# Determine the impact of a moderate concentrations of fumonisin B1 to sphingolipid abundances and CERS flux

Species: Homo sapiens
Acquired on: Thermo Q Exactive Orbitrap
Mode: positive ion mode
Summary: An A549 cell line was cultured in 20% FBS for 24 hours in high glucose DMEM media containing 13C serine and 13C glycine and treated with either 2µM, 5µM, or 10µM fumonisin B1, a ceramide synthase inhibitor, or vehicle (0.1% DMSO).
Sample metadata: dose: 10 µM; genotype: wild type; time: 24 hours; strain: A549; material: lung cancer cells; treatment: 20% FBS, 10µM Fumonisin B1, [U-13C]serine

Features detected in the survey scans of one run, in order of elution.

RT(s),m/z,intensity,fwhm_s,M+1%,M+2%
298,462.307,1.7e5,46,34,-
298,681.383,1.6e5,10,-,-
298,417.225,1.5e5,16,-,-
298,555.312,1.5e5,14,41,-
298,464.286,1.4e5,82,-,-
298,495.813,1.4e5,12,-,-
298,392.265,1.4e5,52,-,-
298,511.286,1.4e5,15,-,-
298,432.296,1.3e5,71,-,-
298,643.365,1.3e5,12,45,-
298,360.275,1.3e5,11,-,-
298,548.344,1.3e5,49,-,-
299,451.787,2.2e5,9,60,-
299,473.800,1.7e5,12,-,-
299,316.212,1.6e5,10,-,-
299,385.222,1.6e5,58,-,-
299,709.435,1.4e5,10,-,-
299,400.270,1.3e5,49,-,-
301,748.506,7.0e5,11,-,-
301,385.747,3.0e5,11,30,-
301,574.407,2.8e5,13,-,-
301,363.734,2.6e5,11,-,-
301,429.774,2.4e5,9,-,-
301,271.191,1.9e5,11,-,-
301,345.191,1.8e5,10,-,-
301,362.254,1.6e5,58,-,-
301,599.339,1.5e5,14,41,-
301,383.771,1.1e6,11,-,-
301,361.758,2.0e5,11,-,-
301,442.328,1.5e5,15,-,-
301,622.386,1.3e5,13,-,-
302,311.222,1.7e5,36,-,-
303,573.405,1.6e6,14,-,-
303,617.431,1.5e6,13,-,-
303,434.239,3.0e5,19,21,-
303,486.355,2.3e5,13,-,-
303,706.486,2.3e5,10,-,-
303,402.285,1.5e5,62,-,-
304,316.248,1.4e5,7,-,-
304,325.238,2.8e5,9,21,-
307,225.061,2.0e5,32,-,-
307,283.121,1.9e5,31,-,-
307,478.302,1.4e5,85,-,-
307,263.056,5.5e5,32,-,-
307,318.228,1.6e5,41,-,-
307,532.312,1.5e5,54,-,-
308,224.063,3.0e5,33,-,-
309,522.357,1.9e5,7,51,-
309,327.008,1.8e5,8,-,-
310,500.344,4.8e5,9,59,-
310,550.323,2.8e5,20,-,-
310,239.107,2.5e5,5,-,-
310,269.175,2.0e5,7,-,-
310,339.253,1.6e5,16,-,-
310,478.330,8.5e5,10,14,-
310,329.005,1.8e5,7,-,-
311,335.219,2.4e5,6,19,-
311,313.238,1.0e6,7,18,-
311,330.264,4.1e5,7,18,-
311,416.301,1.8e5,13,-,-
311,227.201,1.7e5,10,-,-
312,456.317,9.9e5,10,15,-
312,434.304,8.7e5,11,47,-
312,402.249,5.7e5,16,19,-
312,322.259,4.3e5,10,14,-
312,478.832,3.9e5,10,-,-
312,368.265,2.2e5,10,-,-
312,353.233,1.2e5,85,-,-
312,414.769,1.2e5,9,-,-
312,412.291,1.0e6,10,45,-
312,390.278,9.6e5,10,41,-
312,404.265,3.2e5,23,20,-
312,350.218,2.2e5,12,-,-
312,305.232,1.7e5,11,-,-
314,476.286,6.8e5,21,22,-
314,366.285,1.2e6,10,22,-
314,674.470,1.1e6,10,35,8
314,718.496,7.2e5,10,36,8
314,415.267,4.7e5,10,-,-
314,456.819,4.5e5,11,-,-
314,359.164,3.9e5,4,25,-
314,406.244,3.9e5,26,-,-
314,547.346,2.6e5,10,-,-
314,315.217,2.2e5,9,17,-
314,349.259,1.7e5,11,-,-
314,327.215,1.6e5,11,-,-
314,635.399,1.3e5,11,35,-
315,371.241,4.2e5,10,20,-
315,327.253,3.4e5,7,22,-
315,591.372,2.0e5,10,-,-
315,349.235,1.6e5,6,-,-
315,283.227,1.4e5,15,-,-
315,408.260,1.3e5,10,-,-
315,369.300,1.3e5,7,-,-
315,309.243,1.3e5,8,-,-
315,435.307,1.2e5,11,-,-
315,744.454,1.2e5,10,-,-
316,459.293,4.8e5,10,-,-
316,503.320,3.9e5,9,13,-
317,335.165,1.3e5,7,29,-
318,552.386,2.2e5,10,64,-
320,530.372,8.4e5,10,48,-
320,295.227,3.1e5,9,-,-
321,347.165,1.3e5,6,-,-
321,332.243,1.9e5,26,-,-
321,341.269,1.7e5,12,-,-
322,285.206,1.4e5,16,-,-
322,492.317,1.2e5,79,-,-
323,566.318,1.6e5,24,-,-
324,418.280,2.5e5,26,-,-
324,455.820,1.8e5,7,-,-
324,466.811,1.3e5,6,44,-
325,411.793,2.7e5,10,-,-
325,433.806,2.0e5,7,31,-
325,269.211,1.5e5,43,-,-
327,337.178,2.8e5,5,24,-
327,277.180,3.6e5,5,19,-
327,221.117,2.3e5,4,17,-
327,293.209,1.7e5,26,-,-
328,389.780,2.8e5,10,41,-
328,294.207,1.6e5,5,-,-
328,283.191,1.3e5,6,-,-
328,735.531,1.1e6,10,22,5
328,492.281,6.8e5,19,23,-
328,367.767,1.6e5,8,33,-
329,376.782,3.0e5,9,-,-
329,285.243,2.3e5,24,-,-
329,400.306,2.5e5,7,22,-
331,376.280,6.6e5,10,-,-
331,359.164,5.7e5,5,24,-
331,383.279,2.9e5,8,22,-
331,341.154,2.1e5,5,36,-
331,381.146,1.9e5,5,24,-
331,329.232,1.8e5,10,-,-
331,313.180,1.7e5,17,-,-
332,468.354,1.2e5,10,-,-
332,325.201,6.2e5,5,18,-
332,271.227,3.9e5,27,18,-
332,279.232,2.5e5,7,23,-
332,314.269,1.7e5,5,-,-
332,330.207,1.5e5,14,-,-
332,512.380,1.2e5,9,-,-
333,297.243,1.2e6,6,19,-
333,285.185,1.8e5,52,-,-
333,515.367,2.9e5,7,55,-
333,329.211,1.4e5,4,-,-
334,277.216,1.6e5,18,-,-
335,524.164,1.8e5,7,-,-
336,493.354,7.0e5,8,56,-
337,471.341,1.4e6,8,53,-
337,299.222,2.8e5,7,17,13
337,407.277,1.3e5,9,-,-
339,357.311,1.4e5,6,-,-
339,402.322,1.3e5,15,-,-
339,230.248,4.0e5,6,14,-
339,385.295,1.9e5,8,19,-
339,388.306,1.4e5,16,-,-
341,241.178,3.4e5,16,13,-
341,594.161,2.8e5,5,33,-
341,418.801,2.0e5,7,53,-
342,310.202,2.7e5,5,19,-
342,236.222,2.0e5,20,-,-
342,271.275,1.6e5,5,-,-
342,396.788,2.3e5,8,48,-
342,223.112,2.2e5,4,20,-
343,365.278,8.2e5,5,18,-
343,374.775,2.6e5,7,-,-
343,588.176,1.3e5,15,-,-
343,309.206,7.8e5,5,16,7
343,427.346,6.1e5,11,13,-
343,376.233,4.8e5,11,17,-
343,240.232,3.1e5,5,17,-
343,387.272,2.7e5,14,21,-
343,378.249,2.0e5,12,-,-
343,431.298,1.7e5,10,-,-
344,383.288,1.2e6,8,45,-
344,249.183,3.2e5,8,19,-
344,316.285,1.4e5,5,-,-
344,321.240,5.6e5,5,14,-
344,299.258,4.9e5,6,19,-
344,281.248,3.6e5,7,19,-
344,263.237,2.3e5,5,-,-
344,341.305,1.8e5,6,-,-
345,365.290,2.8e5,12,-,-
345,253.216,1.7e5,15,-,-
345,294.207,4.0e5,5,16,-
345,288.253,1.3e5,15,-,-
346,725.445,1.2e5,8,40,-
347,311.127,2.5e5,5,-,-
347,289.144,1.6e5,5,-,-
347,338.290,1.6e6,15,17,-
347,321.264,7.6e5,16,18,-
347,255.232,2.2e5,16,-,-
347,322.201,1.6e5,11,21,-
347,295.263,1.6e5,5,-,-
347,301.237,1.3e5,6,-,-
348,332.222,1.5e5,13,-,-
348,458.348,1.4e5,16,28,-
349,225.043,1.9e5,6,-,-
349,332.120,1.4e6,7,4,13
